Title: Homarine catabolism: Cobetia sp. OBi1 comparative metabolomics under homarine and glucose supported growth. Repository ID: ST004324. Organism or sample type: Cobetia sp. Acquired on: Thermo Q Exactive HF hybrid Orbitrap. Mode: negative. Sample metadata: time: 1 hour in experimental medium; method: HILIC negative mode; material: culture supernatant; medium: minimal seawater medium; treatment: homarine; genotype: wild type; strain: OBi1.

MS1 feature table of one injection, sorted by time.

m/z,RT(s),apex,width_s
133.051,6,4.1e5,3
175.062,6,4.0e5,3
123.055,6,4.0e5,3
65.997,6,3.9e5,3
87.008,6,3.8e5,4
150.067,6,3.7e5,3
97.040,6,3.7e5,3
162.067,6,3.6e5,3
157.051,6,3.6e5,3
147.067,6,3.6e5,4
159.067,6,3.5e5,3
124.051,6,3.5e5,4
111.055,6,3.4e5,3
93.008,6,3.3e5,3
137.035,6,3.2e5,3
186.078,6,3.1e5,3
69.008,6,2.8e5,7
94.029,6,2.8e5,5
122.024,6,2.7e5,20
112.998,6,2.6e5,30
96.008,6,2.6e5,5
100.985,6,2.3e5,5
198.023,6,2.3e5,5
116.025,6,2.3e5,3
67.029,6,2.3e5,3
85.040,6,2.1e5,7
161.913,6,2.1e5,9
114.019,6,2.0e5,4
111.019,6,1.9e5,3
101.023,6,1.8e5,11
198.078,6,1.7e5,9
99.019,6,1.7e5,3
74.024,6,1.7e5,4
144.056,6,1.5e5,5
185.010,6,1.3e5,9
96.056,6,1.3e5,12
110.024,6,1.3e5,6
99.055,6,1.2e5,5
112.985,6,1.2e5,4
108.056,6,1.1e5,9
172.007,6,9.9e4,12
61.017,8,1.2e5,8
227.313,8,1.0e5,4
61.998,9,1.7e5,7
91.021,11,3.2e5,42
115.039,11,1.9e5,38
117.018,12,3.7e5,16
211.278,12,2.9e5,8
212.876,12,2.8e5,8
322.070,12,2.1e5,6
143.107,13,2.2e5,59
82.960,13,1.8e5,25
227.307,13,1.3e5,6
99.008,13,1.1e5,13
113.024,13,1.0e5,15
292.192,13,8.4e4,5
72.008,14,3.9e5,18
95.975,14,9.6e4,8
117.091,15,2.3e5,35
113.035,17,2.6e5,61
123.930,17,8.8e4,7
227.299,18,1.3e5,6
101.060,19,2.5e5,16
100.039,19,1.7e5,22
87.019,19,1.2e5,5
215.010,19,2.6e5,30
206.163,19,1.8e5,32
215.082,20,9.8e4,8
124.051,20,9.0e4,8
111.019,21,8.5e4,7
150.066,21,5.9e4,6
212.018,23,1.5e5,25
135.035,23,1.4e5,26
249.970,23,8.8e4,7
326.188,24,1.2e5,83
134.035,24,1.1e5,6
89.023,24,1.0e5,76
227.289,25,1.3e5,7
283.630,26,9.8e4,40
152.035,26,9.4e4,31
101.060,27,2.5e5,74
87.019,27,8.9e4,42
129.055,27,7.8e4,12
312.173,28,1.4e5,27
221.155,28,1.4e5,84
195.906,28,1.2e5,70
227.283,28,1.1e5,5
475.191,29,1.4e5,47
105.045,30,1.3e5,7
80.011,31,1.0e5,35
99.008,31,7.4e4,7
172.007,31,5.8e4,5
61.036,32,8.7e4,7
163.062,32,8.3e4,9
111.019,32,5.2e4,6
107.024,33,1.1e5,7
134.035,33,1.1e5,8
224.038,33,1.0e5,28
95.024,33,9.0e4,32
118.040,33,8.3e4,9
227.276,34,1.1e5,8
114.935,34,7.1e4,4
215.082,34,5.9e4,9
61.027,35,8.6e4,11
272.884,36,2.5e5,49
82.029,37,3.0e5,6
91.029,37,2.9e5,4
61.017,38,1.9e5,9
238.089,38,8.3e4,46
212.238,38,7.4e4,15
127.039,38,5.5e4,7
61.001,39,2.2e5,8
340.204,39,6.3e4,9
249.970,39,7.8e4,32
173.957,39,7.2e4,7
96.959,40,3.2e5,26
91.029,41,3.1e5,9
65.013,41,2.8e5,5
136.051,41,1.5e5,13
110.035,41,1.3e5,20
121.051,41,1.3e5,28
168.050,41,1.1e5,29
61.986,41,9.9e4,9
100.003,41,8.9e4,34
281.249,41,8.5e4,17
239.096,41,7.6e4,24
99.008,41,6.4e4,12
112.985,42,5.4e4,7
248.582,43,7.0e4,8
259.074,44,3.4e5,78
148.051,44,9.5e4,10
74.024,44,8.4e4,4
137.035,44,5.9e4,14
227.264,45,9.5e4,9
299.067,45,5.9e4,9
63.991,46,5.7e4,7
105.045,47,1.5e5,14
151.039,47,6.8e4,7
299.093,48,6.8e4,6
275.048,48,6.4e4,12
124.051,48,6.1e4,6
111.019,49,8.3e4,9
171.102,49,6.0e4,16
164.035,50,6.1e4,11
85.040,51,5.7e4,5
139.937,53,1.3e5,78
165.040,53,7.8e4,9
227.255,54,1.1e5,10
63.961,54,6.8e4,17
249.977,54,2.4e5,90
61.017,54,1.9e5,12
174.954,54,6.5e4,8
61.003,55,1.5e5,9
61.027,55,7.9e4,15
215.082,55,6.1e4,9
66.009,55,5.6e4,6
61.036,56,8.4e4,8
124.013,56,4.9e4,10
107.035,57,2.8e5,5
95.975,57,1.0e5,29
93.017,57,6.6e4,10
212.238,57,5.9e4,8
215.082,58,8.4e4,16
265.158,58,7.6e4,24
269.249,58,5.3e4,7
497.173,59,1.2e5,71
74.024,59,5.9e4,11
91.029,61,3.7e5,6
92.024,61,2.7e5,6
111.055,61,1.6e5,6
121.051,61,1.6e5,6
150.067,61,1.3e5,6
239.140,61,1.2e5,57
65.997,61,1.1e5,8
133.051,61,9.0e4,8
138.067,61,8.3e4,6
88.039,61,6.6e4,12
313.932,63,1.3e5,41
248.582,63,8.6e4,21
159.011,63,6.6e4,6
199.170,64,2.5e5,85
146.097,64,7.4e4,14
61.010,64,4.8e4,8
232.925,65,1.0e5,40
167.057,65,1.0e5,41
169.098,65,9.9e4,44
109.941,66,1.8e5,72
239.096,66,1.1e5,22
135.035,66,8.7e4,36
411.057,67,3.4e5,55
275.048,67,8.1e4,8
185.010,67,6.0e4,8
340.204,68,7.2e4,17
128.034,68,6.8e4,31
112.985,68,4.8e4,11
238.128,69,7.4e4,21
91.029,70,4.2e5,4
145.051,70,3.7e5,7
68.013,70,2.5e5,5
82.029,70,2.5e5,4
